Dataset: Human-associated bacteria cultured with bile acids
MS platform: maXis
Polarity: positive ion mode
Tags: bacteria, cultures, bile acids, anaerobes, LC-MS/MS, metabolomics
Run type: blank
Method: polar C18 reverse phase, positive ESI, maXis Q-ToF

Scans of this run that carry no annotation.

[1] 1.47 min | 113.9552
75.0008 | 10; 88.9539 | 9; 90.9484 | 100; 96.0786 | 10; 99.9492 | 9; 100.9408 | 9; 108.9610 | 9

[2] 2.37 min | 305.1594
84.0825 | 27; 84.9611 | 18; 98.0982 | 6; 101.9964 | 6; 115.0080 | 7; 128.9887 | 9; 146.8838 | 6; 153.0936 | 11; 164.9134 | 6; 172.0274 | 8; 195.1814 | 12; 202.9387 | 8; 226.1561 | 6; 230.1206 | 8; 243.0527 | 7; 244.1097 | 6; 261.8911 | 7; 262.9860 | 6; 263.9079 | 12; 281.0132 | 7; 282.9214 | 8; 305.1571 | 100

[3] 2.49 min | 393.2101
83.0853 | 9; 110.0987 | 11; 129.1038 | 8; 130.1074 | 19; 180.9343 | 11; 219.0548 | 8; 229.0294 | 13; 232.9296 | 8; 239.0615 | 9; 244.9079 | 11; 258.9455 | 7; 280.9576 | 7; 288.8853 | 9; 288.9233 | 13; 298.3481 | 8; 309.8714 | 8; 316.8846 | 10; 325.3932 | 8; 344.9894 | 11; 349.4254 | 9; 361.2918 | 12; 393.2128 | 100

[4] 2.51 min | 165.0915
81.0432 | 8; 84.9604 | 100; 85.0069 | 5; 120.0827 | 18; 124.0860 | 15; 126.9604 | 6; 131.9751 | 6; 146.9976 | 6; 151.0262 | 7

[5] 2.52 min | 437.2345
83.0900 | 12; 84.0795 | 9; 129.1018 | 9; 130.1049 | 8; 182.8835 | 8; 195.9473 | 10; 220.0525 | 9; 224.9403 | 10; 230.8877 | 8; 245.0666 | 9; 281.1460 | 11; 296.8111 | 11; 316.9089 | 8; 323.8646 | 10; 323.9467 | 11; 327.9505 | 10; 330.8275 | 10; 347.3391 | 8; 361.3422 | 8; 368.8300 | 11; 420.1644 | 10; 437.2347 | 100

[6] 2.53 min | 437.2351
80.9486 | 9; 85.0842 | 15; 129.1000 | 9; 170.8975 | 12; 173.1298 | 9; 176.9306 | 9; 226.9425 | 11; 242.8725 | 12; 290.8983 | 13; 291.8536 | 13; 291.9962 | 9; 296.8390 | 11; 309.8777 | 15; 311.8413 | 9; 329.8952 | 11; 347.9590 | 10; 359.8228 | 12; 371.8553 | 12; 376.9698 | 12; 419.3864 | 10; 423.7185 | 9; 437.2390 | 100

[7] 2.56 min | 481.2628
100.9954 | 10; 138.1274 | 9; 140.9416 | 7; 164.9834 | 7; 166.0542 | 13; 194.0955 | 8; 205.0827 | 9; 221.8772 | 11; 226.0966 | 10; 226.9050 | 7; 255.9798 | 8; 257.1088 | 12; 270.1047 | 8; 326.9639 | 8; 328.8055 | 9; 367.2440 | 13; 386.8418 | 8; 422.8566 | 10; 422.9237 | 9; 423.9445 | 7; 432.9128 | 8; 481.2624 | 100

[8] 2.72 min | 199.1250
84.9605 | 11; 91.0543 | 100; 92.0584 | 32; 97.9695 | 6; 103.0300 | 7; 103.9532 | 3; 137.9634 | 4; 140.9560 | 9; 150.9573 | 6; 155.9738 | 9; 156.9669 | 7; 158.9760 | 8; 176.9803 | 12; 178.9422 | 5; 181.1056 | 5; 182.1162 | 5; 183.8839 | 4; 192.9827 | 8; 194.9915 | 6; 195.9110 | 4; 197.0087 | 5

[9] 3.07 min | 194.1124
84.9490 | 8; 97.9322 | 6; 102.9712 | 6; 106.9277 | 5; 107.0510 | 63; 113.0510 | 6; 116.0168 | 11; 134.0659 | 11; 135.0449 | 100; 136.9336 | 8; 138.1281 | 6; 152.1246 | 13; 152.9664 | 9; 153.1332 | 7; 155.9635 | 5; 180.0999 | 11; 183.9331 | 12; 192.1394 | 9

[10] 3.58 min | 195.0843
80.0554 | 6; 82.9815 | 8; 98.0599 | 6; 107.0506 | 69; 108.0508 | 8; 117.0385 | 9; 119.0170 | 5; 135.0442 | 100; 136.0513 | 9; 136.9303 | 9; 149.0575 | 4; 154.9412 | 5; 171.0559 | 29; 180.9292 | 5

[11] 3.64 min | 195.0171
77.0299 | 7; 100.0752 | 7; 104.9596 | 6; 107.0463 | 34; 108.0548 | 9; 125.1149 | 6; 131.0034 | 6; 131.9420 | 6; 134.9433 | 5; 135.0449 | 100; 136.9528 | 4; 150.8965 | 4; 160.9107 | 5; 160.9292 | 7; 169.9485 | 9; 171.0473 | 4; 174.9704 | 6; 180.0087 | 6

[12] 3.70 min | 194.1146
84.9587 | 8; 107.0494 | 37; 108.0510 | 6; 121.0659 | 4; 124.0090 | 4; 124.1132 | 5; 131.9498 | 4; 132.0623 | 5; 132.9282 | 7; 135.0458 | 100; 136.0763 | 4; 138.1587 | 6; 140.9746 | 7; 147.0643 | 4; 154.9410 | 3; 155.9848 | 5; 180.9274 | 4; 186.1026 | 7

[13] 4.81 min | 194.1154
77.0382 | 11; 91.0555 | 12; 96.0797 | 13; 107.0482 | 80; 112.0596 | 8; 119.9514 | 8; 128.0146 | 14; 133.0668 | 8; 135.0453 | 100; 148.0057 | 9; 149.0717 | 7; 150.9579 | 14; 151.0183 | 5; 162.9189 | 9; 165.9917 | 13; 170.9602 | 8; 171.0459 | 9; 194.1163 | 18

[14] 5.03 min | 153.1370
82.0533 | 12; 83.9319 | 8; 84.9611 | 33; 92.0516 | 10; 96.0830 | 10; 97.0853 | 12; 102.9515 | 12; 114.0439 | 5; 115.9440 | 6; 124.0856 | 8; 125.1101 | 6; 126.1081 | 8; 133.0203 | 6; 144.0470 | 16; 153.1385 | 100

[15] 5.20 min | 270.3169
84.9576 | 6; 85.1052 | 15; 93.0704 | 8; 102.1305 | 22; 132.8833 | 6; 163.8238 | 6; 173.9378 | 5; 186.2238 | 100; 188.9194 | 12; 213.1181 | 8; 230.1384 | 12; 243.9346 | 13; 254.2464 | 6; 255.1100 | 9; 259.0912 | 7; 264.9587 | 7; 270.3174 | 78

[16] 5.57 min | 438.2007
80.9482 | 25; 81.0722 | 27; 84.9586 | 23; 90.9784 | 25; 144.9274 | 38; 152.9501 | 23; 216.0505 | 23; 231.0615 | 23; 238.9271 | 23; 242.0178 | 32; 256.0165 | 24; 271.0981 | 34; 275.8442 | 31; 303.1250 | 24; 316.3025 | 22; 320.8963 | 23; 370.9346 | 25; 372.1414 | 32; 382.8264 | 27; 404.8672 | 22; 436.2728 | 30; 438.1979 | 100

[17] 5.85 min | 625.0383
125.9942 | 3; 269.9351 | 2; 287.9471 | 2; 291.9391 | 1; 331.9559 | 4; 333.9493 | 1; 351.9600 | 2; 373.9590 | 1; 393.9737 | 5; 395.9636 | 1; 413.9796 | 3; 415.9692 | 2; 455.9872 | 5; 475.9907 | 3; 477.9863 | 8; 479.0005 | 1; 540.0076 | 19; 541.0123 | 1; 558.0192 | 6; 622.0289 | 100; 622.1270 | 1; 623.0306 | 17

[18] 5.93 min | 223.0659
88.9550 | 16; 90.9785 | 23; 91.0595 | 38; 118.9989 | 20; 126.9680 | 19; 129.9285 | 22; 132.9580 | 28; 133.0142 | 17; 133.9593 | 16; 150.1024 | 20; 151.0260 | 14; 169.0534 | 18; 178.1236 | 17; 178.9066 | 19; 188.1198 | 22; 207.0369 | 61; 208.0381 | 25; 209.0100 | 100; 210.0092 | 45

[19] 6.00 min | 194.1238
85.9435 | 7; 91.0546 | 5; 105.0697 | 7; 106.0373 | 5; 107.0490 | 61; 120.9949 | 6; 135.0438 | 100; 136.0484 | 15; 145.0170 | 8; 149.1081 | 8; 160.9105 | 11; 162.9244 | 7; 170.9120 | 7

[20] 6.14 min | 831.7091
86.0971 | 10; 115.9621 | 12; 128.9534 | 14; 184.0764 | 100; 185.0807 | 8; 189.1227 | 10; 215.8521 | 10; 260.9657 | 9; 264.9327 | 7; 282.2878 | 7; 293.8882 | 11; 304.9125 | 9; 372.9567 | 9; 381.0602 | 11; 420.8301 | 9; 421.8734 | 8; 470.0043 | 8; 490.8184 | 8; 508.8625 | 8; 562.8208 | 10; 791.0528 | 8; 829.0510 | 13

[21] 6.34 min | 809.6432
90.9792 | 7; 128.9551 | 11; 172.9800 | 5; 175.0391 | 8; 184.0726 | 100; 186.0826 | 5; 200.9526 | 14; 324.8965 | 7; 336.9251 | 6; 390.1255 | 7; 400.9115 | 8; 404.9205 | 7; 423.2353 | 7; 443.2314 | 5; 609.0275 | 6; 626.5796 | 18; 628.6001 | 7; 631.9483 | 6; 750.5449 | 5; 751.5758 | 6; 753.6088 | 5; 807.7610 | 5

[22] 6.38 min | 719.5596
128.9520 | 9; 161.0190 | 9; 174.9513 | 8; 175.9566 | 9; 184.0077 | 11; 184.0744 | 100; 185.0688 | 13; 186.0750 | 10; 200.9520 | 40; 204.0892 | 9; 210.0513 | 9; 226.1880 | 11; 239.0854 | 10; 321.1241 | 12; 377.4552 | 16; 378.9078 | 26; 426.7905 | 8; 428.8452 | 8; 577.5154 | 11; 650.9728 | 8; 697.0940 | 10; 716.5916 | 9

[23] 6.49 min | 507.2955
128.9514 | 14; 171.0635 | 9; 184.8888 | 7; 206.0543 | 5; 213.2368 | 12; 247.0563 | 12; 249.1481 | 9; 303.1850 | 8; 318.0632 | 7; 343.1670 | 9; 355.1546 | 7; 369.2420 | 9; 405.2654 | 7; 417.2595 | 9; 437.2002 | 11; 441.2029 | 5; 443.1896 | 10; 501.3109 | 5; 505.3350 | 10; 507.2988 | 100

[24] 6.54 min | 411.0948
86.0986 | 8; 130.1591 | 8; 132.9888 | 11; 157.1750 | 4; 174.9760 | 5; 184.0695 | 18; 184.8933 | 5; 225.1314 | 9; 264.2517 | 8; 264.2770 | 22; 265.2746 | 4; 277.9051 | 4; 297.1658 | 8; 311.2918 | 4; 369.2078 | 7; 409.2226 | 6; 409.2575 | 6; 411.0982 | 100

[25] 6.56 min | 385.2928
121.1010 | 4; 128.0447 | 3; 149.0432 | 6; 157.0796 | 5; 169.0379 | 5; 184.0859 | 4; 186.0946 | 4; 207.0316 | 8; 213.0544 | 3; 223.0628 | 9; 225.0445 | 30; 226.1824 | 4; 227.0242 | 3; 264.2726 | 5; 265.0142 | 3; 267.0002 | 12; 281.0496 | 7; 285.0012 | 3; 299.0637 | 6; 315.1952 | 4; 383.4413 | 5; 385.2916 | 100

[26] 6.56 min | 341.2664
77.0059 | 5; 81.0682 | 7; 91.0539 | 6; 95.0857 | 7; 111.0446 | 8; 121.1062 | 7; 164.1156 | 6; 169.0122 | 5; 171.0760 | 7; 184.0742 | 14; 184.8889 | 5; 215.1099 | 7; 264.2808 | 8; 323.3206 | 4; 339.1567 | 4; 339.2502 | 4; 341.2663 | 100

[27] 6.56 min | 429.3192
90.9744 | 2; 158.9652 | 16; 184.8891 | 2; 201.1642 | 3; 205.0632 | 2; 222.9753 | 2; 226.9506 | 11; 227.9568 | 2; 261.1369 | 3; 288.0856 | 2; 324.3249 | 6; 357.1504 | 3; 427.2766 | 1; 427.3079 | 2; 429.3171 | 100

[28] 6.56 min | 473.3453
81.0713 | 3; 89.9578 | 4; 90.9772 | 3; 103.0097 | 3; 158.9640 | 3; 182.8964 | 3; 191.1056 | 4; 200.9511 | 16; 201.9564 | 2; 226.8753 | 4; 239.1083 | 4; 249.2273 | 4; 286.8864 | 3; 296.0627 | 3; 307.2984 | 4; 411.2211 | 5; 415.2705 | 3; 415.3089 | 8; 429.3097 | 3; 471.1947 | 4; 471.3308 | 6; 473.3437 | 100

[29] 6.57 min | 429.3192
90.9768 | 28; 158.9658 | 18; 170.1102 | 2; 177.1652 | 4; 182.8961 | 5; 184.0775 | 6; 184.1745 | 3; 212.1966 | 2; 226.9472 | 3; 246.8536 | 3; 250.8799 | 3; 285.0833 | 4; 311.3018 | 4; 356.3307 | 4; 427.4854 | 3; 429.3174 | 100

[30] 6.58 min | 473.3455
135.0044 | 4; 175.0364 | 3; 177.1273 | 5; 184.8880 | 6; 194.0865 | 3; 200.9502 | 17; 203.1402 | 3; 207.1354 | 4; 219.9786 | 3; 226.9520 | 4; 471.3358 | 6; 471.4619 | 2; 473.3421 | 100

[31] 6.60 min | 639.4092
90.9764 | 13; 95.0498 | 7; 158.9646 | 7; 184.8874 | 6; 200.9538 | 6; 202.1266 | 6; 226.8800 | 5; 226.9467 | 8; 260.8623 | 6; 264.2780 | 6; 283.0336 | 8; 300.9139 | 6; 305.2129 | 6; 310.9262 | 6; 336.9240 | 5; 365.8885 | 9; 397.2586 | 6; 407.1073 | 5; 521.3141 | 6; 604.1489 | 7; 637.0989 | 6; 639.4109 | 100

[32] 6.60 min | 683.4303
128.9563 | 9; 164.9366 | 7; 174.9571 | 6; 200.9486 | 17; 226.8796 | 10; 226.9537 | 6; 238.0050 | 6; 255.9202 | 6; 264.2567 | 6; 274.9741 | 6; 313.9727 | 9; 411.1025 | 6; 411.1808 | 10; 412.0912 | 9; 446.7159 | 6; 475.0540 | 5; 501.1439 | 6; 550.1319 | 7; 621.3076 | 7; 625.7783 | 6; 680.6069 | 5; 683.4346 | 100

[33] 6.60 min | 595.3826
97.1066 | 12; 109.1022 | 14; 128.9424 | 11; 149.0462 | 8; 235.1464 | 10; 245.2229 | 9; 254.1584 | 15; 258.9077 | 10; 262.9207 | 7; 282.8498 | 7; 284.9254 | 6; 297.2390 | 11; 318.9520 | 8; 320.8658 | 11; 321.8635 | 11; 345.2443 | 8; 388.1871 | 7; 388.8112 | 7; 438.2285 | 8; 560.3509 | 10; 592.8862 | 9; 595.3845 | 100

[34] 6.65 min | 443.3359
122.0742 | 7; 181.0804 | 6; 184.1994 | 8; 215.0901 | 8; 284.2567 | 7; 290.8452 | 8; 311.1446 | 9; 380.7304 | 8; 401.1865 | 4; 403.2773 | 8; 441.3236 | 20; 443.3324 | 100

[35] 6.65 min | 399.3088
82.0683 | 9; 96.0851 | 9; 109.0992 | 10; 128.9535 | 8; 171.0625 | 8; 184.0744 | 16; 213.0527 | 7; 226.8754 | 7; 226.9530 | 6; 264.2624 | 7; 283.2582 | 6; 333.2322 | 9; 371.0534 | 8; 372.1264 | 5; 373.2173 | 6; 397.0802 | 4; 397.2914 | 5; 397.3222 | 8; 399.3063 | 100

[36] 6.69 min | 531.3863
90.9766 | 1; 158.9595 | 2; 162.9118 | 1; 200.9506 | 1; 216.9335 | 1; 218.9142 | 1; 250.1828 | 2; 260.1329 | 1; 267.2064 | 1; 304.2688 | 1; 311.2535 | 1; 312.8317 | 2; 332.2041 | 2; 361.2308 | 2; 393.2345 | 1; 394.3186 | 1; 402.6544 | 1; 413.2057 | 1; 510.2421 | 1; 529.3568 | 2; 529.8310 | 1; 531.3881 | 100

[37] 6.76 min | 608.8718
128.9548 | 5; 158.9664 | 20; 184.0790 | 5; 198.0338 | 5; 200.8613 | 4; 200.9253 | 5; 200.9515 | 100; 200.9813 | 4; 213.0566 | 4; 226.9581 | 9; 268.9385 | 8; 276.0556 | 5; 283.2600 | 8; 299.1385 | 4; 311.3113 | 4; 312.2574 | 4; 336.9322 | 7; 359.2379 | 5; 440.3423 | 5; 605.3837 | 7; 605.4303 | 7; 606.4316 | 10

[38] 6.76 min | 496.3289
78.9781 | 10; 83.0620 | 9; 90.9773 | 50; 95.0882 | 14; 122.9495 | 12; 158.9647 | 100; 193.1201 | 13; 223.0914 | 9; 226.9569 | 25; 244.8475 | 10; 280.0833 | 12; 283.2621 | 10; 300.0287 | 8; 325.1949 | 12; 359.2541 | 10; 421.2067 | 9; 421.3671 | 8; 426.2784 | 13; 451.2932 | 10; 461.8117 | 9; 493.3474 | 12; 496.3311 | 74

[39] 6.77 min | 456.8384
220.1687 | 30; 252.8823 | 100; 259.1149 | 74; 261.9111 | 26; 281.0540 | 36; 329.2018 | 21; 352.9617 | 44; 390.9938 | 27; 401.1577 | 27; 431.1595 | 29; 436.3348 | 26; 437.2287 | 49; 454.3099 | 32; 454.4986 | 31; 455.3044 | 54

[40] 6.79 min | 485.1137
90.9780 | 6; 111.0816 | 9; 158.9596 | 7; 164.9400 | 7; 171.0517 | 5; 200.2052 | 8; 226.9552 | 9; 227.9529 | 6; 256.2616 | 25; 269.9843 | 6; 273.0104 | 12; 275.1295 | 8; 283.2628 | 14; 315.1649 | 7; 322.8655 | 10; 365.1186 | 6; 441.1891 | 8; 482.5296 | 6; 483.2987 | 9; 483.3946 | 13; 483.4225 | 11; 485.1087 | 100

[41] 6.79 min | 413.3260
139.0668 | 9; 154.0149 | 11; 167.0867 | 12; 175.0694 | 8; 176.9912 | 11; 183.1234 | 12; 185.1578 | 9; 189.0157 | 12; 208.9627 | 11; 302.0901 | 9; 333.1342 | 7; 343.1272 | 9; 358.0682 | 6; 369.2283 | 7; 385.1402 | 7; 413.3206 | 100

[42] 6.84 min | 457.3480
95.0470 | 10; 125.0050 | 12; 166.1286 | 9; 167.9295 | 6; 182.8959 | 16; 184.8897 | 52; 185.8944 | 30; 195.1012 | 8; 216.1957 | 5; 252.8708 | 8; 253.8813 | 6; 264.2734 | 11; 283.2713 | 12; 343.2287 | 6; 371.1498 | 9; 389.2097 | 7; 454.3557 | 11; 455.2565 | 12; 455.3136 | 8; 457.3516 | 100

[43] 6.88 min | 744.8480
80.9472 | 9; 83.0611 | 7; 184.0726 | 55; 193.0823 | 7; 195.0083 | 6; 196.0800 | 7; 200.9527 | 100; 201.9548 | 10; 226.9574 | 8; 285.8374 | 6; 336.8494 | 12; 336.9304 | 29; 404.9134 | 17; 405.0749 | 6; 603.5411 | 7; 604.5475 | 9; 605.5615 | 11; 667.1996 | 7; 683.4707 | 8; 707.9539 | 6; 731.4649 | 6; 742.5599 | 18

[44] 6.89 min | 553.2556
87.0545 | 7; 91.0562 | 8; 120.0922 | 7; 128.9518 | 11; 158.9649 | 9; 218.9222 | 7; 226.9490 | 15; 252.8755 | 7; 253.2167 | 7; 284.8206 | 10; 292.2852 | 5; 298.3128 | 6; 298.3670 | 10; 299.3378 | 8; 487.3422 | 5; 505.2678 | 6; 550.3850 | 7; 550.6295 | 18; 551.2814 | 6; 551.3599 | 11; 551.6414 | 28; 553.2560 | 100

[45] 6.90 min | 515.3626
88.0770 | 8; 90.9758 | 9; 95.0869 | 9; 128.9548 | 11; 137.0234 | 9; 170.9681 | 7; 228.2289 | 9; 256.2650 | 81; 257.2655 | 9; 264.9286 | 8; 281.2419 | 10; 283.2665 | 100; 284.2675 | 36; 285.2698 | 8; 311.2952 | 8; 363.7720 | 12; 405.2982 | 8; 512.5032 | 69; 513.3385 | 17; 513.3766 | 17; 513.4993 | 33; 515.3560 | 71

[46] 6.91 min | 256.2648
75.0641 | 9; 83.0872 | 6; 84.0807 | 8; 88.0752 | 15; 98.0962 | 5; 101.0608 | 6; 107.0567 | 7; 109.0991 | 6; 168.0778 | 8; 171.1007 | 6; 172.1680 | 6; 175.0855 | 9; 177.1254 | 7; 185.8873 | 6; 189.1145 | 7; 202.0815 | 7; 215.1514 | 6; 217.0724 | 7; 217.1587 | 7; 222.1148 | 9; 239.1297 | 9; 256.2653 | 100

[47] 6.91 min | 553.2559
147.0031 | 5; 152.0810 | 5; 156.9848 | 5; 158.9661 | 9; 206.0538 | 5; 220.1721 | 4; 229.2104 | 4; 235.1324 | 5; 282.8245 | 4; 285.0739 | 4; 299.3579 | 5; 304.8562 | 6; 347.7856 | 5; 364.2903 | 6; 372.3087 | 7; 394.9477 | 4; 431.4144 | 6; 493.4347 | 4; 511.2336 | 6; 550.6313 | 43; 551.6248 | 24; 553.2555 | 100

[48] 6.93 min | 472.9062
83.0604 | 9; 90.9776 | 17; 107.9678 | 8; 137.0501 | 8; 158.9635 | 9; 179.1118 | 7; 196.0668 | 8; 200.9533 | 81; 226.9525 | 10; 269.0601 | 10; 290.8618 | 7; 305.1348 | 8; 315.1600 | 8; 337.2361 | 7; 345.1286 | 9; 367.2664 | 7; 393.2737 | 7; 417.3344 | 9; 439.2466 | 9; 470.2523 | 7; 471.2648 | 12; 471.3343 | 100

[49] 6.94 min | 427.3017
90.9788 | 47; 98.9897 | 5; 108.9875 | 3; 135.1201 | 5; 158.9628 | 55; 204.9290 | 4; 226.9477 | 5; 237.1057 | 5; 242.8430 | 4; 281.1353 | 6; 301.1390 | 4; 315.1173 | 8; 325.2139 | 6; 358.1511 | 5; 372.1585 | 4; 375.1589 | 4; 389.2702 | 4; 424.3698 | 8; 425.2927 | 63; 425.4424 | 3; 427.3035 | 100

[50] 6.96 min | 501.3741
90.9758 | 34; 128.9534 | 4; 158.9642 | 84; 159.9673 | 3; 184.8906 | 13; 185.9863 | 4; 224.9787 | 4; 226.8755 | 10; 226.9518 | 50; 252.8768 | 15; 283.2679 | 4; 305.1553 | 4; 346.8038 | 5; 358.2043 | 4; 367.0038 | 4; 372.3051 | 6; 388.8645 | 6; 435.2794 | 4; 437.2203 | 3; 480.3713 | 4; 485.3728 | 3; 501.3755 | 100

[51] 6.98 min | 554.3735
90.9786 | 7; 132.9912 | 6; 174.0290 | 9; 216.9318 | 14; 226.2187 | 9; 226.9536 | 24; 252.2657 | 13; 252.8873 | 7; 275.1657 | 7; 279.1303 | 7; 283.2628 | 10; 285.0141 | 8; 286.8085 | 7; 297.0721 | 8; 311.2915 | 7; 397.0270 | 7; 507.2815 | 11; 551.3314 | 9; 551.6295 | 20; 552.5284 | 6; 552.6417 | 10; 554.3724 | 100

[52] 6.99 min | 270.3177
95.0854 | 4; 114.1186 | 4; 125.0972 | 5; 133.9809 | 4; 149.1218 | 4; 160.1175 | 4; 171.0687 | 2; 172.0870 | 3; 186.2230 | 30; 187.2312 | 6; 190.1329 | 5; 191.1245 | 3; 218.8882 | 3; 227.2588 | 3; 230.1304 | 3; 242.1423 | 4; 250.0854 | 4; 251.1146 | 4; 254.2493 | 9; 270.3160 | 100

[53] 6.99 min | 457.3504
155.0784 | 8; 165.0871 | 7; 184.8875 | 30; 184.9874 | 11; 186.8874 | 10; 200.1982 | 6; 226.9658 | 4; 252.8713 | 4; 252.9655 | 4; 254.9852 | 3; 256.9638 | 4; 268.2513 | 4; 283.2604 | 5; 293.2104 | 3; 315.1552 | 5; 315.1869 | 7; 353.1942 | 7; 357.1466 | 7; 405.3478 | 7; 455.2826 | 5; 455.3327 | 11; 457.3495 | 100

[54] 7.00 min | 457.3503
80.9485 | 5; 83.0498 | 5; 111.0403 | 6; 122.9436 | 5; 125.0592 | 6; 128.9540 | 7; 131.0028 | 6; 134.1041 | 6; 135.0774 | 5; 171.0030 | 9; 184.8894 | 28; 200.2131 | 5; 252.9814 | 5; 320.2567 | 5; 329.1441 | 5; 415.1171 | 6; 417.1891 | 5; 438.2145 | 6; 455.2768 | 16; 455.3461 | 5; 455.4369 | 6; 457.3493 | 100

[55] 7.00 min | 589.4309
112.1176 | 6; 141.0924 | 8; 244.8749 | 8; 249.9227 | 7; 252.8773 | 32; 254.8672 | 7; 289.1786 | 7; 300.8750 | 9; 305.1724 | 9; 321.8723 | 11; 333.8994 | 11; 336.3283 | 13; 353.1240 | 12; 411.0894 | 11; 435.2235 | 7; 499.1368 | 12; 561.3828 | 9; 586.2853 | 7; 587.0426 | 11; 587.3135 | 12; 587.3989 | 12; 589.4312 | 100

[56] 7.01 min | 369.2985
80.9479 | 6; 153.1297 | 7; 163.0370 | 5; 165.0934 | 10; 165.9785 | 7; 184.8892 | 12; 185.8936 | 12; 200.9561 | 7; 238.9365 | 6; 264.2673 | 5; 267.0208 | 6; 267.1205 | 6; 287.0091 | 6; 287.1544 | 7; 331.2645 | 6; 352.2351 | 7; 369.3001 | 100

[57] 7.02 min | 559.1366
90.9770 | 4; 128.9548 | 7; 158.9665 | 3; 169.0497 | 2; 190.9716 | 3; 200.9558 | 3; 222.9106 | 2; 225.0620 | 2; 226.9563 | 4; 283.2701 | 3; 284.8185 | 3; 301.0559 | 2; 311.3003 | 3; 334.8646 | 2; 357.0708 | 3; 357.1486 | 10; 436.2420 | 2; 489.3567 | 3; 556.5534 | 2; 556.6013 | 2; 557.3909 | 3; 559.1353 | 100

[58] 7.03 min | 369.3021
94.0325 | 5; 122.9881 | 7; 158.9683 | 4; 184.8909 | 10; 185.8917 | 8; 204.9238 | 6; 225.0364 | 5; 226.0407 | 5; 230.9652 | 5; 259.0603 | 5; 268.9569 | 7; 269.0030 | 6; 271.0817 | 5; 281.0540 | 6; 282.0563 | 5; 285.0121 | 37; 299.0662 | 10; 303.0231 | 5; 307.1856 | 5; 328.2218 | 5; 367.0600 | 5; 369.3011 | 100
